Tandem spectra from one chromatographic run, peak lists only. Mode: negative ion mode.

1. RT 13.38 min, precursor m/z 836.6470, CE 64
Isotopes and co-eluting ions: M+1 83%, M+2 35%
168.042 100
169.043 8
262.973 5

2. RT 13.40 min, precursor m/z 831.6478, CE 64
168.042 100

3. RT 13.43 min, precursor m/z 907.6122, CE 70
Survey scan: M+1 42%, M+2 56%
112.985 20
118.991 16
127.928 12
128.889 11
138.920 14
144.870 20
154.898 19
158.983 12
168.041 100
169.042 24
186.995 16
210.986 14
212.978 13
217.024 13
234.999 13
244.986 17
249.021 12
254.990 12
266.970 13
286.984 20
288.986 12
289.991 15
314.989 19
316.992 18
349.151 12
354.966 15
390.989 13
411.025 14
417.004 13
456.981 12
484.965 13
495.008 14
538.993 12
542.987 11
550.971 14
639.980 15

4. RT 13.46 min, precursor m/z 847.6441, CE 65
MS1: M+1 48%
168.042 100
169.045 3

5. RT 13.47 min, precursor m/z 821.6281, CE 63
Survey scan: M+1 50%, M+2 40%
168.042 100
169.045 5
279.229 6
281.247 4
283.259 3
771.636 3

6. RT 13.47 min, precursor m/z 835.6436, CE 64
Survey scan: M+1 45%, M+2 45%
168.042 100
169.045 8
785.656 4

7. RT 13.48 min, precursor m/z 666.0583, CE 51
100.940 9
119.026 10
125.092 14
130.989 18
138.019 10
155.992 9
167.077 9
179.006 18
180.978 9
184.017 14
184.040 73
185.039 14
221.060 18
233.037 12
249.057 17
328.993 14
338.015 10
340.982 10
344.994 11
358.998 33
385.006 17
390.980 9
409.997 10
424.977 9
436.011 10
447.979 9
464.980 16
487.043 13
515.048 15
516.003 10
516.037 22
543.036 10
620.063 41
621.068 28
636.059 10
666.052 100

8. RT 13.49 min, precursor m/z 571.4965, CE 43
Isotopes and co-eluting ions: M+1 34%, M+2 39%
118.992 58
127.031 65
146.867 55
161.002 74
164.998 53
167.031 64
175.176 75
185.000 56
191.998 55
219.041 55
233.076 71
236.892 56
242.990 100
244.981 49
269.988 56
290.978 94
296.984 81
299.980 58
342.315 49
348.943 53
357.004 51
359.978 82
362.983 50
368.972 66
372.993 65
383.987 74
384.996 52
398.986 62
419.967 50
426.983 73
432.987 68
445.981 74
452.990 51
534.976 52
554.993 51
559.968 64

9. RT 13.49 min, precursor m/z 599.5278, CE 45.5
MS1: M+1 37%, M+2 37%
124.987 25
125.096 100
127.039 32
135.001 26
167.033 46
187.094 34
208.101 31
221.085 33
232.984 58
234.997 30
242.980 41
280.985 30
310.988 31
314.984 41
318.022 27
322.985 27
327.008 28
329.009 36
336.004 33
349.972 25
352.971 54
358.005 28
358.992 35
376.981 72
382.999 27
383.995 25
388.992 46
390.981 31
395.987 28
396.986 27
402.982 28
404.989 29
416.973 38
447.977 27
454.977 28
500.047 25

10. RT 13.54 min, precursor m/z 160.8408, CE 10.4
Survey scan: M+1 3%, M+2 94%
118.028 100
142.989 44
156.144 42

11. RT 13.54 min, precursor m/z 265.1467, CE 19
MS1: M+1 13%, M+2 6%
107.050 9
108.987 7
116.995 12
121.017 4
121.027 9
132.986 7
144.966 5
147.007 15
148.862 16
149.002 8
151.040 4
154.993 5
166.020 6
166.995 6
170.988 6
178.993 15
179.996 8
180.960 5
180.978 6
188.986 6
197.004 6
198.999 10
206.984 10
207.001 6
216.987 36
217.014 11
218.988 9
219.002 10
224.986 5
226.970 5
240.988 7
244.982 12
245.005 5
246.982 8
249.001 10
265.146 100

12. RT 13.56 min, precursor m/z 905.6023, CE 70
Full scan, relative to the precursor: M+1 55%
108.898 11
112.981 12
146.867 14
146.988 12
148.861 21
168.042 100
187.996 12
190.997 12
204.988 20
208.783 21
262.985 12
265.004 13
266.982 24
278.983 12
279.984 12
284.995 13
314.975 11
315.991 12
320.990 15
335.143 13
353.022 11
378.988 12
388.951 12
401.001 16
437.982 11
457.005 11
464.990 12
468.987 12
474.978 14
488.988 11
505.975 14
512.977 11
538.970 12
540.998 11
574.972 17
803.243 11

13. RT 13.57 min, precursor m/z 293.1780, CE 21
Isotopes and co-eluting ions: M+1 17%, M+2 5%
104.995 12
132.992 12
136.989 15
138.996 11
140.994 16
161.005 17
175.143 13
178.992 32
180.986 15
183.009 23
184.997 17
191.010 12
192.110 13
196.986 10
198.033 10
198.994 11
204.991 21
214.993 12
217.975 10
224.997 11
228.988 54
234.981 27
238.007 14
248.996 24
250.994 11
252.988 46
254.981 16
255.000 22
256.983 34
261.987 12
266.983 41
267.004 18
274.020 11
274.965 16
277.002 14
293.175 100

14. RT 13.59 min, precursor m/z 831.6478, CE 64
168.042 100
169.045 4

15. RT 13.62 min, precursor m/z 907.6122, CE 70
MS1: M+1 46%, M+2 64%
110.896 15
122.992 12
128.890 14
130.997 12
140.915 12
144.899 13
154.890 19
166.829 12
168.041 100
211.134 21
231.000 14
247.027 12
256.973 12
266.987 23
280.965 12
302.986 14
310.277 12
347.962 14
367.981 13
381.005 16
395.019 12
402.979 14
414.959 21
417.994 11
446.963 19
456.987 12
477.029 14
488.970 12
506.476 18
518.901 12
534.926 12
535.015 15
558.980 13
576.971 16
616.034 14
717.992 12

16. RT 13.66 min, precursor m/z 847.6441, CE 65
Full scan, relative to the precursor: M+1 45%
168.042 100
169.046 4

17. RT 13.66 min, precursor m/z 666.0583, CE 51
109.923 10
119.022 9
125.095 22
144.868 10
179.010 18
183.974 14
184.040 68
185.043 13
190.992 9
193.064 9
221.059 18
249.054 29
250.016 9
266.982 12
267.001 10
270.996 11
297.014 9
329.019 9
329.996 14
332.013 11
359.000 31
378.970 12
404.972 14
414.984 11
426.978 12
436.004 10
460.041 11
480.998 13
486.032 10
515.037 16
543.027 20
620.061 55
621.071 14
622.064 9
636.061 16
666.058 100

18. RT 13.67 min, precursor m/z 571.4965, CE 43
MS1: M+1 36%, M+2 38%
106.989 68
112.984 50
242.987 62
249.014 47
283.000 76
290.979 65
291.014 53
294.009 68
302.979 62
303.003 59
308.986 61
314.982 56
316.984 46
318.978 96
326.990 65
336.988 68
342.978 54
346.990 100
348.022 52
348.989 79
351.991 82
355.984 70
360.981 46
378.980 92
380.977 50
383.007 68
383.999 58
388.978 75
389.989 63
391.055 57
392.978 46
397.978 48
423.980 46
426.982 62
431.953 58
434.963 76

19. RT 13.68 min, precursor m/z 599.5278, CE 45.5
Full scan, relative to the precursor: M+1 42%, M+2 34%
101.059 48
152.999 36
175.078 57
186.120 57
221.071 43
227.014 81
227.026 71
231.997 70
232.861 37
245.996 40
252.987 38
262.996 37
266.986 46
271.019 66
278.988 61
302.983 39
316.987 61
346.991 49
347.015 42
357.949 72
364.982 65
376.810 43
376.983 78
382.973 40
390.979 100
397.994 40
404.976 38
418.988 41
424.986 54
436.983 43
466.971 41
480.963 37
500.979 41
509.984 38
542.961 41
562.957 54

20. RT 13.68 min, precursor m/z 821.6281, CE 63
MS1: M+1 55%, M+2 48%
168.042 100
169.045 6
279.231 8
280.234 6
281.250 3
283.264 4

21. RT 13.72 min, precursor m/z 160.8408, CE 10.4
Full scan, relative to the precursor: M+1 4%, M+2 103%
101.001 26
106.996 10
160.843 100

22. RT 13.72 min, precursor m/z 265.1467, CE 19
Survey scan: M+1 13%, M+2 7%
110.990 6
116.994 11
121.030 13
128.993 19
135.094 9
140.993 6
147.008 25
148.985 8
151.078 6
153.001 9
154.994 6
156.097 24
170.981 8
178.997 8
179.038 7
181.012 7
182.979 8
191.032 11
192.981 6
192.999 6
194.986 9
198.978 8
201.009 6
205.006 6
208.999 14
216.981 34
220.981 10
226.995 6
228.983 7
229.880 13
238.997 10
245.005 10
246.993 18
248.965 5
249.000 15
265.146 100

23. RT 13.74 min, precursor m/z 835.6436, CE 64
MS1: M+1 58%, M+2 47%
168.042 100
169.044 4
262.976 4

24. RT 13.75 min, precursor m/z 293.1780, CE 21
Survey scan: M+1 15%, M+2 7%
107.007 7
118.991 11
128.997 10
132.971 7
139.000 7
140.997 7
166.992 9
176.987 6
177.092 11
188.996 8
193.162 17
204.990 14
214.992 11
216.985 7
226.995 9
228.988 19
230.988 10
235.986 13
236.998 8
237.978 7
242.985 18
244.927 8
244.987 9
247.000 12
248.998 8
249.185 7
250.158 8
254.988 35
256.984 25
259.985 10
266.987 8
272.995 10
274.975 8
276.979 12
279.966 9
293.179 100

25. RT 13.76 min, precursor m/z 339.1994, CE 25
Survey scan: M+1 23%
104.992 6
108.990 6
119.048 5
128.991 8
154.993 9
168.986 6
171.006 6
183.012 93
184.014 14
196.985 6
198.995 6
202.007 5
206.978 6
214.992 6
216.986 14
230.976 5
235.001 7
236.957 5
236.996 9
252.986 6
254.982 12
271.984 6
272.992 10
278.988 8
280.982 9
290.984 15
292.984 9
298.993 5
302.987 16
310.990 6
312.939 6
319.969 5
320.967 5
320.999 10
322.987 9
339.197 100

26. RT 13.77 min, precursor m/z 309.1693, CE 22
116.994 6
122.975 8
128.995 7
140.994 5
149.001 6
149.095 18
163.000 5
166.993 6
178.988 6
183.011 100
184.017 17
187.000 6
197.028 6
198.033 5
202.990 7
204.989 17
205.992 6
206.978 6
208.976 5
216.987 12
240.984 9
242.986 6
243.002 5
244.981 6
244.998 5
250.997 7
252.989 7
254.981 6
262.990 7
268.989 9
270.997 6
272.994 10
288.993 7
290.984 23
292.987 8
309.169 31

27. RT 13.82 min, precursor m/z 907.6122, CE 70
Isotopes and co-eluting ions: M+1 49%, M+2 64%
112.985 16
128.890 16
146.977 14
148.861 22
154.898 24
154.986 16
168.028 23
168.043 100
169.040 14
190.996 17
211.004 14
234.988 19
244.987 14
270.997 15
292.981 28
298.973 18
303.004 15
317.000 17
326.940 17
340.983 19
384.986 15
416.997 17
426.975 15
484.940 22
505.976 22
507.009 16
512.988 24
524.973 25
536.981 14
539.974 17
545.975 14
560.997 20
562.997 15
568.006 17
596.980 21
632.967 15

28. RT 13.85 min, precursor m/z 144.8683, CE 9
106.996 23
127.000 28
144.870 100

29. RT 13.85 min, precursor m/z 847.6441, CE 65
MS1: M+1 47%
168.042 100
169.044 6

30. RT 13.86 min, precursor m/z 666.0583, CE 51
134.008 15
163.011 10
179.010 21
184.039 64
185.045 8
196.976 9
205.063 19
221.057 25
224.954 9
233.063 22
242.997 11
248.045 10
249.050 14
255.232 10
257.000 12
268.972 8
330.995 9
336.037 10
340.970 9
358.985 22
359.000 37
380.998 9
381.985 9
384.992 16
414.984 11
451.011 10
482.002 11
487.029 13
513.033 9
515.033 12
609.068 10
620.061 27
621.067 27
636.063 11
637.059 16
666.060 100

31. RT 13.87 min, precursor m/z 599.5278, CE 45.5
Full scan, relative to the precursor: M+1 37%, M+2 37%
127.041 60
130.993 61
146.866 49
150.006 71
154.990 60
168.981 47
176.995 81
178.979 54
188.068 56
221.113 83
241.007 48
244.258 100
289.009 50
290.979 64
302.986 57
308.984 56
332.997 50
338.985 48
341.985 66
349.019 48
356.987 78
358.986 54
362.988 52
365.986 54
376.983 65
392.987 50
395.981 50
396.990 72
402.962 74
414.965 47
416.990 58
426.979 71
428.971 57
431.010 49
438.981 47
455.972 59

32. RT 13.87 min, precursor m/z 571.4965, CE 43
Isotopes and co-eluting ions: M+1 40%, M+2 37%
116.927 63
118.988 57
145.049 71
152.881 67
168.990 51
187.100 49
192.984 51
226.991 59
230.985 54
242.010 77
266.158 63
266.988 64
267.015 100
272.926 53
286.990 88
290.984 91
321.009 50
349.035 54
349.978 62
350.989 56
366.979 48
375.986 74
378.981 73
380.972 49
383.985 54
386.983 65
388.979 95
392.972 56
394.977 75
395.980 51
396.042 47
396.953 53
404.982 48
422.984 54
433.974 46
454.992 53

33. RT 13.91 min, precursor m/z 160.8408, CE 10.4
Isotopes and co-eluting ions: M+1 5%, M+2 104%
116.991 30
121.029 15
160.841 100

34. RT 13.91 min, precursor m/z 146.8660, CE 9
128.997 8
146.864 100

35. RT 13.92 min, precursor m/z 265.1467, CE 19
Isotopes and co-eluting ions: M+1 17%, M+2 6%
107.040 8
108.052 9
108.990 7
118.994 11
119.014 21
121.025 6
132.990 7
135.009 6
147.006 10
148.864 10
150.062 7
150.858 8
153.032 6
166.983 8
170.967 7
176.991 6
178.991 14
179.035 14
182.993 8
191.995 9
198.981 8
206.984 6
210.989 8
214.993 9
216.988 26
217.009 9
217.990 15
223.950 6
224.036 8
225.004 8
226.995 15
228.988 8
244.984 6
248.979 7
248.993 9
265.148 100

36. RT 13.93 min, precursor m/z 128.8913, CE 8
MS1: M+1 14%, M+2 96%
102.989 6
128.891 100

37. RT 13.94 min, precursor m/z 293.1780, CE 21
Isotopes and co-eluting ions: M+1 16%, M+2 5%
110.967 7
116.994 16
132.990 7
137.998 7
139.036 7
152.994 7
157.007 8
165.000 14
170.987 8
177.858 7
182.989 7
183.011 13
190.989 8
192.110 7
196.996 7
202.990 13
205.008 7
212.997 9
216.985 15
222.998 9
228.987 27
232.984 7
233.004 9
241.003 6
242.985 12
246.007 8
247.984 9
248.981 9
248.997 9
252.998 6
254.987 17
256.983 18
266.959 6
266.983 16
276.967 6
293.178 100

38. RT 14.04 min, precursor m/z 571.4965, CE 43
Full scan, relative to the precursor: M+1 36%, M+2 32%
101.002 71
108.989 100
114.019 54
142.991 61
144.870 54
160.826 64
220.982 55
222.998 57
224.975 55
236.995 73
242.080 60
250.987 57
257.163 65
264.983 53
278.953 89
285.983 73
301.005 86
304.975 90
310.001 53
324.996 59
328.999 59
329.015 58
330.992 96
338.985 59
339.929 79
351.042 53
352.981 62
362.987 60
364.981 82
377.989 54
386.991 53
407.978 55
418.976 53
445.953 56
462.959 53
492.966 53

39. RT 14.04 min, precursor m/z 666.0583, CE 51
125.096 20
134.986 7
163.015 6
169.013 8
178.993 9
184.040 48
185.042 15
221.060 27
223.979 10
225.017 6
248.035 8
249.048 13
254.767 7
282.978 8
290.990 7
304.982 11
327.007 6
336.021 6
356.996 7
358.999 23
360.005 10
360.994 8
376.980 7
381.994 6
384.979 6
391.999 6
460.987 7
480.976 7
501.037 7
515.032 7
560.966 7
620.066 31
621.070 15
636.055 12
637.059 9
666.058 100

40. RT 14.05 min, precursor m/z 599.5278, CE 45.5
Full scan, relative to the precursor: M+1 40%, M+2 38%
111.007 38
145.050 31
146.980 43
156.986 29
160.835 53
169.017 37
187.088 37
195.995 39
204.973 33
215.147 32
221.117 58
242.974 37
250.992 47
255.226 36
274.026 29
283.990 41
297.015 36
304.981 42
305.998 30
314.988 30
316.997 35
328.982 44
334.991 32
335.009 44
359.004 64
368.970 54
376.982 100
392.980 31
395.023 31
396.989 38
470.974 31
500.978 29
506.969 29
514.942 33
520.989 34
540.982 34

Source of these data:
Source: Homo sapiens
Mass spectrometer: Agilent 6550 QTOF
Sample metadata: material: follicular fluid; method: RPLC negative mode; clinical group: unexplained infertility; sample source: Follicular fluid; fertility status: UI
Data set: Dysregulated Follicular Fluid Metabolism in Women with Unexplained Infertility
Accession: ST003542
